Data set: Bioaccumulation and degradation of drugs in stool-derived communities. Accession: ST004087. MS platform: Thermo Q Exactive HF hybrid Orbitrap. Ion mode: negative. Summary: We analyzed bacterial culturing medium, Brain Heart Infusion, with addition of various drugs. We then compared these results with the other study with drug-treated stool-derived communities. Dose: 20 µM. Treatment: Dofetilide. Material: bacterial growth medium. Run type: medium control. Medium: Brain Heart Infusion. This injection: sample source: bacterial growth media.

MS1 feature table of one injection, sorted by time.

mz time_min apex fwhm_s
364.128 2.26 1.9e5 2
247.039 2.26 1.7e5 2
275.125 2.26 1.7e5 2
451.179 2.26 1.7e5 4
197.759 2.26 1.6e5 3
193.090 2.26 1.6e5 3
285.157 2.26 1.5e5 2
494.262 2.26 1.4e5 2
322.098 2.26 1.4e5 2
317.135 2.26 1.4e5 2
369.178 2.27 1.4e6 2
182.031 2.27 1.2e6 5
245.114 2.27 1.1e6 2
252.057 2.27 1.0e6 2
300.157 2.27 8.2e5 2
366.180 2.27 7.5e5 2
215.067 2.27 7.0e5 2
527.192 2.27 6.7e5 2
407.152 2.27 5.3e5 1
442.231 2.27 5.2e5 2
316.151 2.27 4.8e5 2
231.932 2.27 4.8e5 1
257.114 2.27 4.2e5 2
184.831 2.27 3.8e5 2
352.129 2.27 3.6e5 1
449.181 2.27 3.5e5 5
245.078 2.27 2.9e5 5
491.215 2.27 2.9e5 2
183.082 2.27 2.9e5 5
360.178 2.27 2.8e5 1
112.040 2.27 2.4e5 2
132.867 2.27 2.4e5 6
328.151 2.27 2.3e5 4
252.112 2.27 2.2e5 2
134.864 2.27 2.1e5 5
351.189 2.27 1.8e5 1
415.202 2.27 1.8e5 6
88.003 2.27 1.8e5 6
200.092 2.27 1.6e5 7
225.088 2.27 1.6e5 4
400.164 2.27 1.4e5 3
333.167 2.27 1.4e5 2
443.287 2.27 1.3e5 2
117.018 2.28 1.6e6 6
314.209 2.28 1.0e6 2
421.204 2.28 1.0e6 1
466.231 2.28 5.0e5 2
352.945 2.28 3.3e5 1
102.019 2.28 1.6e5 4
105.018 2.28 1.5e5 4
184.072 2.28 8.7e5 4
68.995 2.28 7.8e5 2
457.163 2.28 4.3e5 2
253.094 2.28 3.0e5 2
95.807 2.28 3.0e5 2
95.809 2.28 2.1e5 2
125.035 2.28 1.4e5 4
467.192 2.29 1.2e6 2
445.129 2.29 1.2e6 2
406.118 2.29 1.2e6 2
238.004 2.29 7.7e5 2
120.927 2.29 5.9e5 3
407.172 2.29 5.4e5 2
490.079 2.29 5.0e5 2
360.977 2.29 4.9e5 2
551.320 2.29 4.8e5 5
249.088 2.29 3.8e5 2
116.050 2.29 3.5e5 2
208.114 2.29 3.5e5 2
240.001 2.29 3.4e5 2
236.104 2.29 2.6e5 2
325.000 2.29 2.6e5 2
362.974 2.29 2.3e5 2
321.966 2.29 2.3e5 1
204.080 2.29 1.8e5 2
164.663 2.29 1.3e5 3
454.967 2.30 6.2e5 2
241.038 2.30 5.1e5 2
535.030 2.30 3.9e5 2
165.068 2.30 3.8e5 2
451.068 2.30 3.6e5 2
210.077 2.30 3.6e5 3
574.040 2.30 3.2e5 2
405.927 2.30 2.9e5 2
292.075 2.30 2.6e5 2
551.153 2.30 2.5e5 2
543.190 2.30 2.3e5 2
62.009 2.30 2.1e5 2
62.008 2.30 2.0e5 2
312.193 2.30 1.6e5 3
369.105 2.30 1.6e5 8
456.965 2.30 1.5e5 2
291.146 2.30 1.4e6 3
417.226 2.30 1.2e6 2
499.917 2.30 8.4e5 2
242.078 2.30 6.4e5 2
417.954 2.30 3.8e5 3
288.084 2.30 3.4e5 3
238.131 2.30 3.4e5 2
410.170 2.30 3.0e5 4
